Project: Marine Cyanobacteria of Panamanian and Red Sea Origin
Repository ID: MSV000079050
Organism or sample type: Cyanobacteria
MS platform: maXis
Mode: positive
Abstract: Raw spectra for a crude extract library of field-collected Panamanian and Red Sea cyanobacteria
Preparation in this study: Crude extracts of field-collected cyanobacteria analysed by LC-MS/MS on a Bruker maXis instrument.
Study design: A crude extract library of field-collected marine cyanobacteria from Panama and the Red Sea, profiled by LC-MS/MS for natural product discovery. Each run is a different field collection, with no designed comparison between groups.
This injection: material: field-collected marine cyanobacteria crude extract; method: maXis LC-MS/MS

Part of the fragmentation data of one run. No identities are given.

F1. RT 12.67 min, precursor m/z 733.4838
[189.0887, 37]
[205.0813, 53]
[207.0991, 83]
[217.0846, 33]
[235.0958, 111]
[236.0988, 46]
[249.1082, 55]
[251.0876, 47]
[261.0762, 36]
[279.0880, 242]
[280.0865, 39]
[297.0973, 88]
[449.2125, 45]
[450.2191, 30]
[561.3335, 76]
[562.3434, 39]
[563.3412, 33]
[617.4088, 38]
[618.3956, 42]
[621.3631, 78]
[622.3618, 33]
[673.4677, 162]
[674.4728, 55]
[675.4665, 31]
[729.4650, 38]
[730.5214, 125]
[731.5270, 95]
[733.4848, 1000]

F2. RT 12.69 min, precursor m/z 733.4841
[189.0935, 39]
[205.0827, 43]
[207.1017, 61]
[217.0836, 114]
[233.0813, 86]
[234.0846, 51]
[235.0972, 103]
[239.1360, 36]
[249.1175, 43]
[261.0822, 39]
[279.0850, 361]
[282.8699, 38]
[297.0932, 100]
[298.1251, 38]
[356.2621, 36]
[409.2294, 38]
[474.3920, 49]
[561.3391, 187]
[617.3985, 38]
[617.5021, 39]
[618.4037, 74]
[621.3652, 47]
[622.3740, 71]
[673.4668, 166]
[674.4633, 54]
[730.5187, 102]
[731.5197, 102]
[733.4863, 1000]

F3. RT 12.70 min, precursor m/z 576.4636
[104.9989, 117]
[167.1805, 42]
[273.1916, 46]
[291.2000, 129]
[294.2239, 49]
[345.2097, 193]
[346.2129, 47]
[531.4095, 1000]
[532.4109, 295]
[533.4089, 187]
[573.4072, 57]

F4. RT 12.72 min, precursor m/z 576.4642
[104.9997, 212]
[177.0136, 43]
[227.1971, 55]
[241.2214, 41]
[273.1880, 135]
[291.2012, 178]
[345.2069, 110]
[531.4066, 1000]
[532.4085, 478]
[533.4103, 186]
[534.3992, 49]
[573.4020, 106]
[574.3923, 97]

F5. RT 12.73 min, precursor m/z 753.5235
[135.1177, 50]
[236.2349, 58]
[241.2547, 106]
[242.2521, 52]
[253.1964, 171]
[294.2161, 49]
[352.2328, 99]
[354.2458, 1000]
[355.2501, 384]
[356.2411, 97]
[438.2231, 47]
[451.2505, 58]
[470.2376, 50]
[511.2679, 126]
[512.2624, 48]
[513.2714, 50]
[645.4440, 63]
[705.4691, 256]
[706.4711, 120]
[707.4822, 189]
[708.4885, 94]
[709.3868, 94]
[709.4781, 48]
[710.3804, 60]
[711.3837, 80]
[749.5542, 63]
[751.5137, 414]
[753.5267, 747]

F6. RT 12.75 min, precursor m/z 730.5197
[145.0635, 133]
[187.0750, 180]
[207.0984, 151]
[215.0681, 171]
[217.0887, 194]
[233.0811, 316]
[235.0973, 171]
[239.0943, 134]
[249.1021, 129]
[251.0913, 200]
[261.0776, 495]
[279.0863, 1000]
[280.0894, 142]
[297.0987, 520]
[325.1624, 147]
[353.1617, 208]
[539.3597, 261]
[561.3377, 233]
[562.3454, 256]
[618.3960, 220]
[621.3642, 233]
[673.4615, 369]
[674.4732, 145]
[727.4559, 243]
[727.4973, 235]
[728.0117, 174]
[728.5044, 401]
[730.5228, 948]

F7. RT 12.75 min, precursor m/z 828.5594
[150.0898, 69]
[162.0155, 76]
[280.1573, 63]
[284.1635, 72]
[285.1561, 63]
[288.1633, 147]
[312.1521, 78]
[328.1527, 109]
[330.1671, 85]
[334.1700, 109]
[352.1765, 69]
[374.1631, 191]
[400.2418, 83]
[549.2530, 89]
[559.9185, 74]
[656.4289, 63]
[657.4285, 72]
[716.4453, 68]
[717.4328, 79]
[718.4547, 122]
[719.4614, 111]
[768.5444, 151]
[770.5563, 71]
[771.5408, 81]
[824.5433, 79]
[824.6492, 71]
[825.5504, 108]
[828.5571, 1000]

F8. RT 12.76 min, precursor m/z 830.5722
[118.1258, 76]
[146.1162, 90]
[288.1635, 82]
[289.1578, 69]
[295.1229, 125]
[302.1728, 88]
[306.1783, 71]
[313.1713, 71]
[328.1509, 90]
[333.9299, 74]
[334.1643, 127]
[374.1570, 148]
[384.2198, 67]
[391.2021, 66]
[544.2801, 73]
[573.3246, 86]
[575.3604, 70]
[656.4127, 69]
[658.4158, 81]
[718.4299, 74]
[719.4568, 70]
[768.5320, 176]
[770.5528, 106]
[771.5519, 77]
[775.5623, 69]
[827.5181, 79]
[828.5582, 597]
[830.5779, 1000]

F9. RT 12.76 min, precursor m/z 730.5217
[187.0736, 195]
[205.0862, 229]
[207.1009, 239]
[215.0720, 204]
[219.0641, 163]
[233.0801, 831]
[239.0920, 150]
[251.0904, 257]
[261.0721, 458]
[279.0861, 913]
[280.0870, 283]
[289.1397, 163]
[297.0980, 595]
[298.1066, 165]
[353.1681, 147]
[354.2431, 245]
[449.2037, 140]
[561.3398, 176]
[562.3370, 162]
[618.3994, 146]
[621.3585, 153]
[673.4615, 455]
[675.4630, 141]
[727.4460, 223]
[727.5292, 179]
[727.9977, 152]
[728.5069, 268]
[730.5217, 1000]

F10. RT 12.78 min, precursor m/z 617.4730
[122.0949, 49]
[161.0977, 51]
[165.1619, 50]
[197.0840, 57]
[249.1448, 54]
[263.1624, 35]
[279.1505, 35]
[360.2209, 65]
[361.2355, 161]
[362.2330, 53]
[363.2462, 34]
[553.3889, 34]
[614.4590, 60]
[614.6171, 34]
[615.4559, 156]
[615.6135, 44]
[617.4749, 1000]

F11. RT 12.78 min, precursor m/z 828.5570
[257.1768, 89]
[260.1686, 118]
[277.1044, 122]
[288.1555, 113]
[295.1161, 130]
[302.1778, 84]
[303.1674, 72]
[306.1710, 76]
[328.1559, 90]
[334.1663, 238]
[356.1436, 105]
[374.1576, 150]
[392.1639, 75]
[464.2815, 110]
[573.3353, 106]
[656.4120, 94]
[658.4274, 94]
[713.4998, 73]
[716.4318, 94]
[717.4871, 83]
[718.4512, 73]
[719.4707, 80]
[768.5375, 228]
[769.5411, 143]
[770.5561, 119]
[771.5563, 123]
[825.5887, 118]
[828.5593, 1000]

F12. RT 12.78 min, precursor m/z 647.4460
[132.0837, 42]
[149.0620, 61]
[165.0545, 59]
[190.1225, 64]
[193.0488, 131]
[211.0599, 50]
[229.0712, 49]
[258.1487, 54]
[259.1452, 43]
[263.1317, 39]
[264.2670, 87]
[273.1179, 47]
[281.1398, 42]
[286.1505, 93]
[304.1524, 152]
[305.1642, 52]
[318.1731, 55]
[350.1689, 48]
[367.1439, 64]
[372.2686, 44]
[420.2149, 55]
[423.1954, 49]
[475.3053, 52]
[535.3213, 129]
[536.3348, 65]
[645.4556, 60]
[645.4974, 79]
[647.4490, 1000]

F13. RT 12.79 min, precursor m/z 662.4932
[228.1811, 77]
[262.2547, 88]
[308.1629, 59]
[308.1860, 70]
[337.1792, 68]
[404.2094, 74]
[420.3065, 125]
[421.3126, 54]
[439.2428, 53]
[448.3278, 52]
[449.2834, 49]
[531.4010, 75]
[550.3765, 162]
[551.3182, 48]
[551.3736, 107]
[659.4515, 96]
[659.4865, 52]
[660.4554, 102]
[662.4974, 1000]

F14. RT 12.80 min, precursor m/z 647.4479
[149.0575, 26]
[162.0634, 20]
[190.1255, 31]
[193.0509, 46]
[211.0603, 37]
[213.0745, 13]
[229.0722, 30]
[245.1237, 15]
[276.1606, 22]
[286.1420, 34]
[294.1283, 26]
[304.1506, 19]
[323.1626, 13]
[423.1986, 51]
[424.2062, 14]
[425.2012, 14]
[461.2505, 22]
[475.3032, 35]
[476.3055, 18]
[479.2688, 21]
[535.3242, 175]
[536.3297, 69]
[537.3305, 25]
[538.3386, 14]
[592.4018, 16]
[632.6301, 13]
[645.4850, 26]
[647.4495, 1000]

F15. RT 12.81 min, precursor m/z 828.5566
[242.1489, 76]
[284.1579, 97]
[288.1631, 95]
[295.1152, 117]
[304.1497, 80]
[306.1727, 80]
[316.1516, 73]
[328.1499, 73]
[334.1661, 302]
[346.1689, 102]
[374.1568, 150]
[375.1603, 94]
[392.1750, 68]
[477.3061, 67]
[547.2862, 69]
[656.4314, 94]
[657.4061, 76]
[658.4323, 181]
[659.4255, 110]
[718.4421, 113]
[768.5314, 214]
[769.5481, 69]
[770.5518, 403]
[771.5414, 77]
[773.5344, 80]
[825.5936, 104]
[826.6186, 67]
[828.5613, 1000]

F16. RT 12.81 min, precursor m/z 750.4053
[354.2481, 143]
[693.3456, 53]
[695.3519, 44]
[709.3817, 1000]
[710.3839, 420]
[711.3788, 471]
[712.3831, 188]

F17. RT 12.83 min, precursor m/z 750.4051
[354.2455, 78]
[693.3507, 41]
[709.3806, 1000]
[710.3841, 437]
[711.3795, 499]
[712.3836, 172]

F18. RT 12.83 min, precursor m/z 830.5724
[231.0997, 63]
[242.1527, 49]
[249.1121, 49]
[271.1523, 65]
[277.1081, 156]
[288.1595, 72]
[295.1163, 118]
[296.1174, 153]
[304.1497, 52]
[306.1700, 68]
[316.1484, 74]
[328.1545, 52]
[334.1637, 137]
[337.1199, 54]
[350.1605, 54]
[374.1526, 73]
[575.3539, 60]
[598.4139, 64]
[659.4433, 71]
[716.4274, 98]
[718.4320, 65]
[768.5406, 85]
[769.5369, 73]
[770.5460, 123]
[771.5659, 115]
[828.5571, 601]
[828.7658, 52]
[830.5723, 1000]

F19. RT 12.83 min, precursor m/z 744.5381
[153.0496, 56]
[207.1402, 48]
[251.0869, 143]
[308.1453, 51]
[356.2502, 44]
[413.3809, 48]
[460.2658, 88]
[469.2635, 59]
[520.2805, 97]
[524.0107, 50]
[564.4476, 47]
[630.3924, 96]
[631.4047, 51]
[632.4014, 93]
[633.4155, 64]
[633.4949, 42]
[693.3543, 45]
[709.3791, 1000]
[740.5303, 59]
[741.5222, 43]
[741.6160, 56]
[741.6674, 51]
[742.5233, 221]
[742.5944, 125]
[744.5349, 612]

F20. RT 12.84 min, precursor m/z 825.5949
[183.0747, 372]
[205.0901, 468]
[242.1577, 340]
[260.1511, 532]
[270.1501, 417]
[306.1683, 603]
[316.1605, 539]
[331.1842, 526]
[332.1499, 609]
[334.1680, 1000]
[352.1718, 731]
[356.1666, 404]
[374.1616, 506]
[375.1680, 686]
[574.3424, 468]
[636.4391, 397]
[639.4028, 378]
[656.3948, 397]
[657.3992, 583]
[718.4370, 622]
[719.5042, 461]
[751.5141, 423]
[768.5322, 930]
[769.5421, 801]
[770.5504, 615]
[823.5498, 885]
[823.6038, 615]
[825.5864, 1000]

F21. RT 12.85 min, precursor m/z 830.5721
[231.1042, 33]
[260.1701, 32]
[270.1566, 50]
[277.1095, 88]
[288.1584, 106]
[295.1160, 114]
[298.1324, 33]
[333.1608, 44]
[334.1657, 121]
[335.1683, 39]
[346.1656, 36]
[352.1764, 103]
[546.3071, 44]
[580.4277, 53]
[656.4114, 38]
[658.4312, 47]
[659.4285, 43]
[710.5225, 94]
[716.4423, 34]
[718.4473, 36]
[719.4619, 49]
[768.5431, 34]
[769.5491, 51]
[770.5526, 178]
[771.5627, 79]
[774.5307, 62]
[828.5573, 264]
[830.5756, 1000]

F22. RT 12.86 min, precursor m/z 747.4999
[251.0900, 71]
[709.3815, 1000]
[710.3839, 410]
[711.3795, 312]
[744.5406, 43]
[747.5015, 188]

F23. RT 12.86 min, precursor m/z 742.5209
[122.0971, 82]
[182.0590, 63]
[205.0836, 169]
[223.0957, 128]
[233.0822, 109]
[236.1480, 86]
[251.0914, 543]
[269.0989, 126]
[290.1377, 97]
[294.2408, 63]
[381.2293, 70]
[460.2682, 70]
[463.2240, 73]
[500.4023, 94]
[518.2700, 72]
[520.2883, 108]
[523.2541, 88]
[575.3571, 193]
[630.3967, 315]
[631.4009, 123]
[632.4153, 70]
[633.4205, 161]
[684.5024, 91]
[687.4742, 130]
[738.6263, 75]
[739.6174, 179]
[740.5363, 69]
[742.5232, 1000]

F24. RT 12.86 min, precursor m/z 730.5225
[149.1311, 87]
[261.0763, 106]
[276.1312, 71]
[279.0965, 65]
[294.1337, 291]
[295.1421, 77]
[305.1729, 103]
[354.2453, 150]
[355.2379, 70]
[391.2816, 407]
[392.2814, 101]
[393.2896, 70]
[417.3040, 110]
[446.2622, 78]
[477.3191, 140]
[478.3227, 121]
[561.3134, 98]
[563.3631, 63]
[592.4571, 79]
[653.5061, 66]
[686.4500, 83]
[727.5090, 94]
[727.6882, 76]
[728.0139, 153]
[728.4075, 68]
[728.5118, 120]
[728.6828, 77]
[730.5239, 1000]

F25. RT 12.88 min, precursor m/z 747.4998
[251.0914, 144]
[693.3499, 44]
[709.3821, 1000]
[710.3843, 299]
[711.3798, 271]
[747.5024, 249]

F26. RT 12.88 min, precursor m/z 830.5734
[231.1030, 31]
[260.1666, 50]
[270.1488, 63]
[277.1066, 122]
[279.1658, 29]
[288.1580, 98]
[295.1167, 75]
[316.1595, 52]
[333.1601, 42]
[334.1610, 105]
[335.1748, 32]
[374.1605, 33]
[426.2409, 40]
[544.2928, 31]
[658.4261, 67]
[659.4346, 33]
[660.4312, 40]
[710.5327, 29]
[716.4356, 47]
[718.4510, 70]
[719.4665, 75]
[768.5419, 30]
[770.5522, 144]
[771.5537, 77]
[772.5456, 31]
[827.6013, 33]
[828.5620, 208]
[830.5747, 1000]

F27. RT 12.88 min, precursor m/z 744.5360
[177.0900, 45]
[187.0768, 47]
[205.0854, 171]
[223.0957, 135]
[233.0832, 104]
[251.0911, 904]
[252.0946, 60]
[269.1040, 192]
[308.1449, 40]
[317.1693, 72]
[403.2062, 41]
[463.2261, 58]
[518.2759, 49]
[575.3548, 234]
[576.3607, 52]
[632.4142, 58]
[635.3743, 113]
[636.3785, 71]
[687.4766, 165]
[709.3806, 1000]
[742.5213, 332]
[744.5366, 332]

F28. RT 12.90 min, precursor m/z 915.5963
[351.1058, 48]
[503.2484, 45]
[515.2470, 83]
[531.2372, 256]
[532.2469, 71]
[549.2472, 59]
[559.2335, 194]
[560.2327, 92]
[577.2802, 253]
[578.2837, 128]
[590.2511, 60]
[591.2590, 1000]
[592.2624, 485]
[593.2662, 80]
[636.2891, 62]
[637.3004, 189]
[638.3018, 137]
[869.5592, 87]
[870.5571, 72]
[911.6243, 44]
[915.5983, 935]

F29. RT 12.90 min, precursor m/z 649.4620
[149.0598, 29]
[167.0688, 81]
[193.0534, 29]
[195.0655, 37]
[213.0748, 179]
[214.0785, 32]
[264.2624, 34]
[291.1195, 34]
[305.1719, 36]
[365.1928, 81]
[390.2446, 88]
[391.2478, 41]
[423.1985, 58]
[477.3169, 139]
[478.3177, 37]
[535.3231, 68]
[536.3256, 40]
[537.3376, 76]
[589.4451, 113]
[590.4434, 85]
[632.6260, 32]
[646.4719, 29]
[647.4498, 716]
[649.4626, 1000]

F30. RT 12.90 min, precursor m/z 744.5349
[187.0755, 79]
[189.0894, 67]
[205.0853, 257]
[206.0852, 57]
[223.0963, 112]
[233.0812, 235]
[251.0907, 838]
[252.0927, 96]
[269.1015, 349]
[270.1056, 62]
[305.1723, 52]
[308.1503, 57]
[381.2258, 66]
[463.2299, 71]
[515.3384, 85]
[572.3889, 76]
[573.3890, 48]
[575.3557, 316]
[630.3911, 86]
[632.4161, 89]
[635.3778, 110]
[684.5119, 104]
[687.4790, 224]
[688.4877, 66]
[693.3574, 66]
[709.3799, 1000]
[742.5207, 359]
[744.5358, 557]

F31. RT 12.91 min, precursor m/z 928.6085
[327.1794, 106]
[344.1865, 183]
[479.2389, 115]
[503.2451, 326]
[521.2544, 310]
[522.2571, 138]
[565.2429, 1000]
[566.2477, 298]
[566.2809, 223]
[567.2883, 112]
[593.2761, 944]
[594.2741, 433]
[595.2810, 120]
[606.2415, 169]
[607.2532, 314]
[608.2599, 192]
[653.2958, 1000]
[654.3019, 453]
[655.3161, 240]
[799.5585, 201]
[800.5526, 137]
[843.5396, 137]
[844.5491, 140]
[868.5876, 113]
[885.5430, 131]
[886.5444, 105]
[926.6619, 198]
[928.6076, 989]

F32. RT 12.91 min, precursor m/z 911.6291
[531.2377, 195]
[532.2437, 76]
[549.2499, 61]
[559.2338, 191]
[560.2360, 76]
[577.2808, 212]
[578.2821, 66]
[590.2508, 64]
[591.2593, 1000]
[592.2634, 232]
[636.2925, 101]
[637.2981, 203]
[638.3061, 73]
[869.5519, 73]
[911.6304, 63]

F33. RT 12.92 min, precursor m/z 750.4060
[251.0911, 53]
[709.3826, 1000]
[710.3852, 404]
[711.3813, 518]
[712.3827, 181]
[747.5031, 125]
[748.5048, 75]

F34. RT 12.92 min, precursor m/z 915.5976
[503.2448, 53]
[515.2424, 62]
[531.2397, 212]
[532.2441, 86]
[549.2484, 57]
[559.2333, 192]
[560.2398, 78]
[577.2797, 221]
[578.2838, 119]
[590.2517, 51]
[591.2598, 1000]
[592.2618, 373]
[593.2692, 90]
[636.2939, 53]
[637.3015, 265]
[638.3032, 121]
[869.5549, 82]
[870.5594, 42]
[915.5991, 975]

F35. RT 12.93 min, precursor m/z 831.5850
[242.1476, 61]
[259.0972, 93]
[270.1490, 94]
[277.1064, 98]
[295.1162, 185]
[296.1195, 100]
[314.1355, 89]
[316.1558, 66]
[334.1657, 195]
[335.1657, 60]
[368.2588, 50]
[374.1569, 58]
[486.2875, 69]
[538.3695, 55]
[546.3151, 56]
[607.3406, 57]
[658.4277, 51]
[718.4395, 66]
[719.4758, 147]
[720.4653, 73]
[747.5052, 69]
[770.5451, 177]
[773.5325, 50]
[774.5581, 55]
[828.5637, 182]
[828.7330, 91]
[829.5699, 107]
[831.5889, 1000]

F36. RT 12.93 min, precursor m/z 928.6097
[308.1693, 102]
[326.1738, 120]
[344.1859, 147]
[372.1770, 125]
[390.1897, 142]
[503.2409, 243]
[504.2467, 126]
[521.2536, 187]
[565.2443, 687]
[566.2473, 338]
[566.2829, 197]
[593.2740, 976]
[594.2809, 357]
[595.2854, 100]
[606.2446, 103]
[607.2562, 272]
[608.2600, 150]
[653.2935, 831]
[654.2986, 367]
[756.4706, 102]
[799.5499, 189]
[800.5513, 117]
[808.5541, 96]
[843.5388, 101]
[868.5871, 131]
[885.5522, 104]
[926.6660, 157]
[928.6130, 1000]

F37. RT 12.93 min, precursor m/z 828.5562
[146.9147, 238]
[226.1218, 228]
[288.1573, 600]
[295.1132, 559]
[316.1564, 269]
[334.1657, 621]
[335.1658, 338]
[353.1931, 210]
[368.2562, 283]
[389.2066, 234]
[419.3224, 297]
[477.3181, 659]
[478.3176, 259]
[486.3520, 217]
[487.3526, 279]
[658.4329, 303]
[661.3916, 259]
[711.5472, 255]
[718.4481, 224]
[719.4711, 552]
[720.4760, 331]
[768.5277, 248]
[770.5502, 334]
[771.5749, 359]
[825.5947, 834]
[826.6033, 752]
[826.7592, 217]
[828.5598, 1000]

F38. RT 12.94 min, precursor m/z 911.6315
[515.2489, 43]
[531.2402, 139]
[532.2387, 58]
[549.2473, 63]
[559.2332, 137]
[577.2807, 267]
[578.2826, 71]
[590.2547, 51]
[591.2603, 1000]
[592.2655, 196]
[593.2635, 41]
[636.2952, 60]
[637.3023, 213]
[638.3008, 72]
[869.5611, 84]

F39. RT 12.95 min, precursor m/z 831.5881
[231.1037, 66]
[249.1120, 85]
[259.0949, 39]
[260.1571, 38]
[271.1493, 40]
[277.1096, 186]
[288.1570, 81]
[295.1182, 212]
[314.1215, 55]
[316.1580, 51]
[332.1537, 76]
[334.1619, 123]
[335.1649, 47]
[352.1718, 61]
[414.1550, 42]
[488.2799, 38]
[607.3485, 63]
[658.4238, 79]
[718.4521, 41]
[719.4756, 149]
[720.4692, 48]
[721.4758, 62]
[768.5369, 51]
[770.5583, 89]
[827.5927, 44]
[828.5549, 135]
[829.5806, 233]
[831.5915, 1000]

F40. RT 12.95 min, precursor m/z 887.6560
[146.1213, 37]
[532.2407, 33]
[532.2931, 54]
[547.2361, 55]
[591.2571, 38]
[607.2589, 46]
[608.2718, 70]
[664.4171, 31]
[711.3772, 34]
[775.5368, 146]
[776.5353, 104]
[777.5352, 49]
[779.5366, 30]
[883.5281, 36]
[885.5441, 82]
[885.7124, 65]
[887.6529, 1000]

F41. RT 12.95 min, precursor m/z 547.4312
[188.1061, 142]
[282.1577, 118]
[298.3467, 223]
[299.3568, 80]
[319.2275, 165]
[320.2291, 140]
[339.1247, 183]
[505.3138, 82]
[545.4075, 342]
[547.4296, 1000]

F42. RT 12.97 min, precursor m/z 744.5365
[187.0724, 41]
[205.0881, 67]
[233.0802, 106]
[251.0910, 188]
[252.0951, 42]
[269.1012, 164]
[308.1482, 72]
[572.3962, 55]
[575.3540, 53]
[632.4120, 45]
[635.3751, 43]
[684.5201, 100]
[685.5323, 41]
[687.4774, 78]
[709.3805, 1000]
[742.5249, 116]
[744.5385, 684]

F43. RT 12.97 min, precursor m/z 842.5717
[122.0953, 114]
[250.1449, 48]
[272.1603, 62]
[283.1566, 48]
[290.1715, 47]
[291.1241, 52]
[318.1723, 195]
[346.1646, 182]
[347.1668, 57]
[351.1061, 50]
[364.1771, 72]
[523.2695, 51]
[533.2451, 47]
[565.2598, 65]
[566.2976, 111]
[567.2948, 141]
[568.3030, 47]
[588.3472, 47]
[670.4282, 47]
[731.4691, 44]
[775.5461, 50]
[782.5483, 116]
[783.5658, 48]
[838.5789, 52]
[839.4805, 48]
[839.5982, 47]
[840.6209, 100]
[842.5753, 1000]

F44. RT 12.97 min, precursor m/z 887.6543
[146.1143, 73]
[149.1336, 42]
[307.0821, 47]
[422.0433, 43]
[449.4907, 47]
[547.2305, 54]
[559.2417, 27]
[559.2745, 73]
[591.2720, 54]
[607.2560, 48]
[608.2609, 39]
[609.2553, 68]
[633.2997, 80]
[647.4412, 28]
[663.4092, 51]
[775.5300, 106]
[776.5273, 44]
[778.5633, 30]
[883.5918, 30]
[885.5566, 126]
[887.6561, 1000]

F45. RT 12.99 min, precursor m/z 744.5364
[205.0842, 58]
[233.0807, 48]
[251.0913, 244]
[262.1433, 73]
[269.1020, 65]
[308.1479, 74]
[460.2684, 42]
[463.2324, 53]
[572.3950, 91]
[573.3954, 54]
[632.4119, 90]
[684.5151, 116]
[685.5196, 43]
[687.4838, 46]
[709.3816, 1000]
[742.5264, 121]
[744.5395, 627]

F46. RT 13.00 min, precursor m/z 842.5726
[122.0935, 28]
[254.1529, 37]
[283.1633, 26]
[300.1604, 118]
[301.1620, 33]
[318.1707, 128]
[319.1729, 24]
[328.1547, 64]
[346.1652, 225]
[347.1654, 53]
[364.1731, 69]
[382.1812, 28]
[566.2858, 62]
[567.2938, 91]
[568.3041, 49]
[569.2920, 24]
[587.3581, 35]
[610.4104, 38]
[611.4141, 29]
[670.4232, 56]
[671.4272, 24]
[723.5369, 26]
[730.4551, 30]
[782.5547, 101]
[783.5538, 47]
[839.6213, 28]
[840.6173, 24]
[842.5744, 1000]

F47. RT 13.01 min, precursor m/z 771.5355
[222.0240, 159]
[227.1824, 102]
[251.0874, 174]
[276.0050, 95]
[354.2477, 1000]
[355.2465, 287]
[356.2523, 113]
[357.3295, 76]
[384.2036, 208]
[397.2243, 52]
[417.0030, 54]
[589.4435, 68]
[663.4000, 90]
[709.3737, 105]
[767.5145, 66]
[767.5781, 55]
[767.6168, 115]
[767.7203, 62]
[769.4194, 59]
[769.5086, 112]
[769.6434, 76]
[771.5327, 338]

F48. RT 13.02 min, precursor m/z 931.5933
[305.1041, 119]
[372.1769, 111]
[373.1686, 67]
[390.1915, 108]
[503.2462, 150]
[521.2570, 119]
[522.2626, 71]
[537.2164, 68]
[565.2446, 457]
[566.2567, 154]
[572.2238, 68]
[593.2719, 317]
[594.2789, 146]
[606.2370, 87]
[607.2609, 153]
[653.2963, 534]
[654.3029, 243]
[799.5565, 126]
[868.6096, 106]
[869.6088, 151]
[870.6393, 70]
[885.5480, 118]
[927.5574, 89]
[927.6749, 71]
[928.6089, 433]
[928.6700, 191]
[929.6357, 604]
[931.5978, 1000]

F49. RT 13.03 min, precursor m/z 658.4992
[151.0768, 107]
[161.0599, 130]
[179.0700, 271]
[189.0518, 67]
[197.0808, 177]
[207.0650, 198]
[225.0759, 1000]
[226.0797, 125]
[265.0658, 79]
[325.0869, 73]
[355.2059, 82]
[377.1919, 169]
[378.1969, 63]
[416.2343, 54]
[432.2360, 114]
[434.2494, 52]
[437.2133, 215]
[467.3336, 115]
[489.3168, 348]
[544.3542, 112]
[546.3687, 68]
[549.3380, 575]
[550.3397, 145]
[579.4644, 61]
[601.4425, 256]
[602.4482, 130]
[656.4855, 272]
[658.5019, 555]

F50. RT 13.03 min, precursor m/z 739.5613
[134.0961, 188]
[216.1349, 305]
[225.0740, 228]
[234.1577, 203]
[236.1483, 280]
[251.0909, 231]
[262.1415, 351]
[288.1184, 212]
[308.1511, 382]
[309.1395, 234]
[354.2429, 212]
[361.0459, 194]
[368.2577, 231]
[388.2750, 200]
[391.2744, 302]
[463.3053, 234]
[474.3824, 219]
[572.3944, 234]
[575.4263, 843]
[576.4351, 209]
[628.4442, 206]
[630.3925, 274]
[632.4141, 197]
[684.5198, 308]
[698.4341, 231]
[735.4808, 203]
[737.4893, 329]
[739.5569, 1000]

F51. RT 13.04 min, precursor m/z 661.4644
[151.0764, 13]
[161.0595, 30]
[179.0691, 63]
[189.0558, 37]
[197.0789, 27]
[207.0648, 84]
[208.0675, 15]
[225.0760, 292]
[226.0784, 33]
[377.1926, 69]
[437.2155, 54]
[438.2201, 17]
[489.3195, 104]
[490.3193, 30]
[546.3769, 12]
[549.3403, 137]
[550.3422, 56]
[551.3441, 13]
[601.4436, 91]
[602.4465, 38]
[603.4519, 13]
[658.4995, 56]
[659.5039, 49]
[661.4661, 1000]
